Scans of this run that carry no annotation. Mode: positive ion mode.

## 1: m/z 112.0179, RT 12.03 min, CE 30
strong (>30%): 59.1152 63.2417 69.8469 69.8502 83.7917 89.0103 97.4234 104.6157 109.9422

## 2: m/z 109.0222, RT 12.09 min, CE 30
strong (>30%): 68.0177 97.4225
medium (5-30%): 51.0630 60.1282 75.1433 92.2072 97.4288

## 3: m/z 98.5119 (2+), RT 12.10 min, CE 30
strong (>30%): 56.9429 57.9355 72.9376 79.0544 81.0702 87.0042 90.9477 113.9636 131.9741
medium (5-30%): 52.1427 53.0395 55.0549 55.9352 63.8375 64.0380 68.1021 68.1062 70.0658 83.1780 88.0045 96.0095 97.0096 98.5121 108.9584 115.9640 116.9720 133.9747 154.9901

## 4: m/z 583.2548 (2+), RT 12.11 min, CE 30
strong (>30%): 297.1236 583.2552
medium (5-30%): 87.0442 89.0598 110.0362 133.0858 206.0576 298.1270 299.1392
weak (<5%): 101.0597 102.0676 149.0234 155.0106 177.1122 184.0444 193.0495 206.5589 221.1385 227.1183 237.0761 253.1336 269.1286 271.1079 279.1127 302.0793 341.3058 465.2270 565.2455

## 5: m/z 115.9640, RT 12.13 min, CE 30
strong (>30%): 68.6298 77.1473 97.4271
medium (5-30%): 60.1623 64.3102 76.2082 81.9243 88.5982 96.7756 97.4218

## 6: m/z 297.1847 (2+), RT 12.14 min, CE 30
strong (>30%): 85.0286
medium (5-30%): 60.0814 67.0548 69.0704 79.0546 81.0702 88.0395 91.0542 93.0700 95.0855 105.0699 107.0857 109.1013 119.0857 121.1013 131.0856 133.1012 144.1021 160.5966 162.1126 167.6046 180.6120 187.6202 194.6279 201.6356 236.6752 256.1549 297.1850

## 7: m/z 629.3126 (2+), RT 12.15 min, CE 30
strong (>30%): 87.0442 89.0598 110.0363 133.0860 149.0235 177.1122 193.0497 206.0577 302.0789
medium (5-30%): 88.0233 101.0597 102.0676 103.0390 117.0910 124.0807 131.0703 146.0938 162.0314 184.0444 206.5594 221.1385 237.0759 281.1022 302.5810 325.1289 385.0921 429.1186 473.1440

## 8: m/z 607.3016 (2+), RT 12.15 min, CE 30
strong (>30%): 87.0442 89.0598 110.0363 133.0860 149.0237 184.0445 193.0497 206.0577 237.0760 302.0790 385.0921 429.1188
medium (5-30%): 88.0232 102.0677 117.0910 124.0811 162.0312 177.1124 184.5459 199.1257 206.5594 221.1385 281.1024 302.5804 473.1438 493.7625 545.7572 589.7828

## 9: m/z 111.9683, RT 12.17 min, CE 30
strong (>30%): 67.8725 67.8764 97.4256
medium (5-30%): 54.4508 56.3844 61.1011 67.1355 81.7376 94.5940

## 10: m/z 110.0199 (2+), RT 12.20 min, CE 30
strong (>30%): 60.8733 73.9200 95.8897 97.4264 100.9645 133.0888

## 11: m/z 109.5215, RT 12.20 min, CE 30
strong (>30%): 62.8460 70.6724 72.4367 97.4265

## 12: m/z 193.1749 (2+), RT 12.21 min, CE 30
strong (>30%): 57.0706 84.0810 149.0235 170.1725
medium (5-30%): 57.0581 68.0948 69.0706 70.0658 71.0862 81.0704 86.0969 95.0856 97.4243 119.0859 133.1012 135.0440 147.1170 154.1591 170.6743 196.2060 223.2168 234.2216 248.2358 252.2328
weak (<5%): 58.0658 85.0849 168.1753 175.1117

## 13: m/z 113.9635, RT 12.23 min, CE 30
strong (>30%): 76.2398 97.4216 97.4286
medium (5-30%): 86.4441

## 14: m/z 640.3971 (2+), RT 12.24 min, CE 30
strong (>30%): 89.0598 133.0858 355.2633 373.2738 409.1824 871.5018
medium (5-30%): 101.0597 102.0676 110.0362 117.0909 149.0234 177.1121 184.0442 193.0495 206.0575 302.0787 302.5805 356.2667 374.2774 407.1666 410.1858 427.1929 445.2034 463.2141 835.4794 853.4915 854.4926 872.5043

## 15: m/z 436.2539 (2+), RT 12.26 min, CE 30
strong (>30%): 355.2632 409.1827
medium (5-30%): 89.0597 107.0855 110.0364 145.1013 159.1167 206.0579 356.2663 373.2780 400.2325 400.3288 407.1654 410.1868 427.1935 445.2024 463.2146 481.2243
weak (<5%): 133.1016 147.1167 199.1481 213.1633 245.1526 391.2279 408.1785 428.1953 446.2093 464.2184

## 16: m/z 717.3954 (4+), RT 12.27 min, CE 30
strong (>30%): 206.0576 237.0759 302.0788 302.5804 385.0921
medium (5-30%): 199.1252 206.5592 221.1388 229.6517 238.0788 243.1514 265.1650 280.0650 281.1016 303.0818 325.1289 369.1562 386.0958 398.1003 429.1181 473.1440 577.1343 621.1591 665.1876 713.1421 717.3890 950.1828 950.5202

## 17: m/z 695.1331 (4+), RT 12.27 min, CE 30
strong (>30%): 193.0495 206.0575 237.0759 302.0788 302.5805
medium (5-30%): 194.0530 199.1253 206.5594 221.1387 280.0657 281.1019 303.0817 324.0918 325.1287 385.0920 386.0962 398.1002 429.1182 473.1438 577.1345 621.1604 665.1884 690.8782 856.4868 856.8146 920.8415 921.1710
weak (<5%): 243.1518

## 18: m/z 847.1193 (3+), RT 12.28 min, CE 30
strong (>30%): 177.1123 193.0497 206.0575 237.0762 302.0789 385.0924 621.1605 847.1246
medium (5-30%): 184.0443 194.0533 206.5592 221.1386 229.6519 280.0655 281.1022 302.5807 429.1188 473.1460 577.1349 578.1370 622.1635 665.1865 835.7796 836.1091 836.4437 841.4248 841.7809 951.5925

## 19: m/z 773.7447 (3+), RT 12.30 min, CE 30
strong (>30%): 177.1123 193.0497 206.0577 237.0761 302.0790 302.5807 385.0922
medium (5-30%): 162.0313 184.0445 194.0533 199.1253 206.5595 221.1386 280.0657 281.1023 325.1285 386.0956 429.1187 473.1452 577.1351 621.1611 622.1646 665.1878 762.3993 762.7343 768.4008 773.7453 841.5249

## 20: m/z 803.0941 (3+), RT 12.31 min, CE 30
strong (>30%): 177.1122 193.0498 206.0578 237.0760 302.0789 302.5807 385.0925
medium (5-30%): 184.0444 194.0531 206.5596 221.1386 280.0653 281.1018 325.1295 355.2637 356.2674 357.2711 373.2751 374.2785 398.1009 429.1195 473.1452 577.1359 578.1357 621.1610 622.1644 665.1869 803.0969

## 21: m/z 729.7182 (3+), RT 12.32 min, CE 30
strong (>30%): 177.1122 193.0497 206.0577 237.0760 302.0789 302.5805 385.0920
medium (5-30%): 162.0312 184.0444 194.0529 199.1252 206.5592 221.1387 280.0656 281.1020 303.0817 325.1286 386.0949 398.0993 429.1180 473.1441 577.1341 621.1617 622.1640 665.1863 718.3743 724.3756 729.7208

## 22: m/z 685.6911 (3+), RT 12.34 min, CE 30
strong (>30%): 149.0235 193.0497 206.0576 302.0788
medium (5-30%): 162.0313 177.1122 184.0444 194.0530 199.1252 206.5593 221.1386 237.0759 280.0657 281.1021 302.5805 303.0819 325.1284 385.0920 398.1005 429.1184 577.1349 621.1611 665.1852
weak (<5%): 184.5460 386.0950 473.1448 680.0179 923.5008

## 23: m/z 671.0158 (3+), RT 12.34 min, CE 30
strong (>30%): 149.0236 193.0497 206.0578 302.0790 302.5807
medium (5-30%): 162.0313 177.1124 184.0445 194.0530 206.5593 221.1388 237.0765 280.0659 281.1022 303.0819 325.1288 385.0925 398.1003 429.1187 577.1356 621.1597 665.1879
weak (<5%): 175.0966 184.5460 219.0655 280.5677 411.1095 473.1453

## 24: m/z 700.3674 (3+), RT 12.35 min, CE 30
strong (>30%): 149.0236 177.1123 193.0498 206.0578 237.0762 302.0790 302.5809 385.0921
medium (5-30%): 146.0939 155.0993 162.0313 184.0444 194.0531 199.1257 206.5593 221.1386 238.0796 280.0661 281.1025 303.0826 325.1286 398.1006 429.1190 473.1447 577.1348 621.1619 665.1879 666.1915

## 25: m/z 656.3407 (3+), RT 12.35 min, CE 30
strong (>30%): 193.0498 206.0578 302.0790 302.5807
medium (5-30%): 149.0236 162.0312 177.1124 184.0444 199.1253 206.5595 221.1387 237.0762 280.0656 281.1024 303.0817 325.1285 385.0923 398.0997 429.1185 577.1348 621.1594
weak (<5%): 146.0939 184.5464 194.0532 289.0710 473.1438 650.6675 665.1896

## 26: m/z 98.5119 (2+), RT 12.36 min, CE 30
strong (>30%): 56.9429 57.9355 72.9377 81.0702 87.0042 90.9477 113.9638 131.9741
medium (5-30%): 53.0184 54.8548 55.0550 55.9351 67.8622 67.8663 70.0657 72.0553 79.0547 88.0044 96.0096 97.0096 98.5122 108.9586 115.9646 116.9718 130.5241 133.9533 154.9906 188.3148

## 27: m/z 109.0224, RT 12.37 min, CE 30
strong (>30%): 97.4221 97.4290
medium (5-30%): 54.8996 56.9803 62.0346 77.3384 79.6454

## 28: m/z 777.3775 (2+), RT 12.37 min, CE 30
strong (>30%): 133.0860 149.0236 177.1124 193.0497 206.0578 237.0762 302.0790 621.1609
medium (5-30%): 110.0363 117.0911 184.0444 194.0530 206.5596 221.1390 280.0659 281.1024 302.5808 385.0921 429.1188 577.1349 622.1635 665.1877 759.8589 760.3613 768.8658 769.3672 777.3778 916.5703

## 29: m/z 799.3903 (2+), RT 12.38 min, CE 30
strong (>30%): 133.0860 149.0236 177.1123 193.0497 206.0578 237.0761 302.0791 621.1609
medium (5-30%): 110.0363 184.0444 194.0531 206.5598 221.1388 280.0658 281.1021 302.5809 385.0922 429.1187 577.1349 622.1636 665.1866 709.2151 781.8729 782.3737 790.8786 791.3806 799.3887 960.5990

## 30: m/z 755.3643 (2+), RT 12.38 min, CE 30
strong (>30%): 110.0362 133.0859 149.0235 193.0496 206.0576 237.0760 302.0788 385.0921 621.1604
medium (5-30%): 117.0910 177.1122 184.0443 194.0528 206.5593 221.1385 280.0658 281.1022 302.5806 429.1185 577.1347 578.1381 622.1636 665.1876 737.8476 738.3465 746.8508 755.3619 872.5435

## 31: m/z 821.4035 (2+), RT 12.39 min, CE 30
strong (>30%): 133.0859 149.0235 177.1122 193.0496 206.0575 237.0762 302.0788 302.5805
medium (5-30%): 117.0910 131.0704 162.0317 184.0444 194.0530 206.5590 221.1387 280.0653 281.1021 385.0919 386.0938 398.1002 429.1189 577.1346 621.1602 622.1624 665.1862 812.8936 813.3917 821.4056

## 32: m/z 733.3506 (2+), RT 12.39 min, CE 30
strong (>30%): 110.0362 133.0859 149.0235 193.0496 206.0576 237.0760 302.0788 621.1603
medium (5-30%): 117.0910 177.1122 184.0444 194.0531 206.5592 221.1388 280.0655 281.1018 302.5807 385.0920 429.1184 577.1345 605.7680 622.1639 627.7802 665.1872 715.8337 716.3337 724.8398 828.5165

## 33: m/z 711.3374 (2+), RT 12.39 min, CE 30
strong (>30%): 110.0362 133.0859 149.0234 193.0496 206.0576 237.0759 302.0787 385.0919
medium (5-30%): 162.0311 177.1121 184.0443 194.0530 206.5593 221.1390 280.0654 281.1022 302.5806 325.1281 341.0656 429.1183 577.1344 621.1604 622.1639 627.7819 665.1857 693.8204 694.3190 784.4896

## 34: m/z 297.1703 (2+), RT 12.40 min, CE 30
strong (>30%): 126.0914 154.0758 166.0864 180.1020 234.6286
medium (5-30%): 124.0758 125.0837 131.0730 154.5775 164.0707 167.0900 172.0862 181.1052 235.1300 303.1707 343.1655 344.1730
weak (<5%): 110.0603 127.0947 131.5747 138.0914 163.0811 179.0940 271.1437 280.2639 291.1709 345.1772 468.2490

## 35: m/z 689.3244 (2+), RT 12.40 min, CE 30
strong (>30%): 133.0860 149.0236 193.0498 206.0578 237.0761 302.0790
medium (5-30%): 102.0677 110.0363 117.0911 177.1123 184.0445 194.0531 206.5594 221.1388 280.0659 281.1024 302.5808 385.0922 429.1188 577.1346 583.7548 605.0391 605.7689 621.1608 649.0651 665.1869 671.8077 672.3062

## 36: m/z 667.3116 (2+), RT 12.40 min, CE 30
strong (>30%): 133.0860 149.0236 193.0497 206.0577 237.0761 302.0789 385.0920
medium (5-30%): 110.0363 117.0910 177.1123 184.0444 194.0530 206.5595 221.1389 280.0657 281.1021 302.5807 429.1186 457.7523 539.7287 553.7759 561.7409 577.1348 583.7551 621.1606 649.7949 650.2928 665.1873

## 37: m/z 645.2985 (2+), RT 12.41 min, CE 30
strong (>30%): 89.0599 133.0860 149.0236 193.0497 206.0578 237.0761 302.0790
medium (5-30%): 110.0364 177.1123 184.0445 194.0530 206.5592 221.1390 280.0659 281.1025 302.5808 385.0921 429.1184 435.7388 517.7158 531.7646 539.7280 540.2297 561.7419 577.1347 621.1609 627.7811 628.2801

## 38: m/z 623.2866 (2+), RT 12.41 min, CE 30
strong (>30%): 89.0599 133.0860 149.0236 193.0497 206.0577 302.0789
medium (5-30%): 87.0442 110.0363 177.1122 184.0444 206.5595 237.0762 280.0656 281.1024 302.5807 385.0920 429.1184 487.1886 495.7017 509.2009 509.7523 517.7156 531.2159 539.7285 577.1348 606.2628 621.1601
weak (<5%): 413.7260

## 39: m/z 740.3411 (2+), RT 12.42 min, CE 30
strong (>30%): 103.0390 110.0363 133.0859 149.0235 177.1121 193.0497 206.0577 237.0760 302.0788
medium (5-30%): 102.0676 117.0909 124.0805 131.0703 162.0312 184.0444 184.5462 194.0531 206.5594 221.1387 280.0658 281.1021 302.5805 325.1280 385.0917 398.1001 429.1185 577.1343 621.1609

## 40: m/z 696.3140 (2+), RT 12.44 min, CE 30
strong (>30%): 110.0362 133.0860 149.0235 177.1123 193.0497 206.0577 237.0761 302.0789
medium (5-30%): 97.4234 101.0597 102.0676 103.0390 117.0910 124.0806 131.0704 162.0311 184.0443 199.1253 206.5593 221.1386 280.0658 281.1024 302.5808 385.0920 398.1002 429.1186 577.1365 621.1625

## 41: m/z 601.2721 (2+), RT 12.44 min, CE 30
strong (>30%): 89.0598 302.0789
medium (5-30%): 87.0441 110.0363 133.0860 149.0235 177.1123 184.0443 193.0497 206.0576 206.5596 237.0757 280.0656 302.5807 341.3064 385.0920 443.1640 451.6753 465.1744 473.6897 487.1881 495.7018 517.7144 577.1335
weak (<5%): 101.0598 303.0824 429.1180 496.2042

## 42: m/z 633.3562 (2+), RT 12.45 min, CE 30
strong (>30%): 633.3568
medium (5-30%): 89.0598 110.0362 130.0862 133.0859 144.1019 177.1121 193.0495 206.0575 302.0790
weak (<5%): 88.0231 91.0542 93.0699 95.0854 101.0597 102.0678 105.0699 117.0698 117.0909 119.0856 122.0271 131.0853 149.0234 184.0441 206.5592 221.1382 237.0760 398.0998

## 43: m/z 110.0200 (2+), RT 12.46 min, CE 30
strong (>30%): 68.5808 76.6502 97.4260
medium (5-30%): 50.6348 54.3527 139.1320 139.9887 160.0939 208.3750

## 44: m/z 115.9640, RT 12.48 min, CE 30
strong (>30%): 68.1196 97.4228
medium (5-30%): 67.9216 72.7420 78.5663 92.6860 109.4781 110.8822

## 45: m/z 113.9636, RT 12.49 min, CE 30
strong (>30%): 52.1399 69.1778 71.0082 94.8734

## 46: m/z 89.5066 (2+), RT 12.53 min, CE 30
strong (>30%): 87.0041 113.9637 131.9742
medium (5-30%): 55.9350 72.9376 77.9990 96.0093 98.5120 108.9583 115.9640 154.9902
weak (<5%): 74.9980 75.4965 84.5015 86.5055 87.5057 88.0043 89.5067 97.0095 110.0200 114.9661 116.9718 133.9745

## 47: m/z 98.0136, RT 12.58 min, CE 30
strong (>30%): 56.9429 57.9355 72.9376 87.0042
medium (5-30%): 55.9352 81.0702 90.9477 96.0093
weak (<5%): 55.9238 70.0659 71.9297 77.9995 79.0547

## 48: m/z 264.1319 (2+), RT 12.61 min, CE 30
strong (>30%): 113.9638 131.9743 214.1005 223.1060 225.6086 234.6138
medium (5-30%): 57.0706 67.0547 72.9376 81.0701 83.0859 95.0856 105.0698 109.1016 154.9901 159.1168 205.0954 214.6021 223.6076 226.1102 235.1151 241.1170 243.6183 246.1216 255.1274 269.1898 337.2530 343.1347

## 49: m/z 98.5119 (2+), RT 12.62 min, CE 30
strong (>30%): 56.9429 57.9354 72.9376 81.0702 87.0042 90.9479 98.5122 113.9637 131.9741
medium (5-30%): 50.5457 53.2124 55.9351 59.7508 60.0072 64.4361 70.0689 79.0547 88.0047 90.1278 96.0094 97.0097 116.9720 154.9910 197.2607

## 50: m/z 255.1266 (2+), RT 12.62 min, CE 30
strong (>30%): 95.0856 113.9637 131.9742 214.1003 223.1057 225.6085 234.6137
medium (5-30%): 67.0547 72.9375 81.0702 83.0858 93.0698 105.0699 107.0853 109.1013 121.1010 154.9902 159.1167 161.1329 205.0959 214.6019 223.6073 226.1105 232.1107 235.1149 246.1221 269.1915 337.2524

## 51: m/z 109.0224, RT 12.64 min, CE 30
strong (>30%): 68.1796 97.4241
medium (5-30%): 62.4130 85.7930

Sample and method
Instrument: Thermo Scientific Q Exactive Plus
MassIVE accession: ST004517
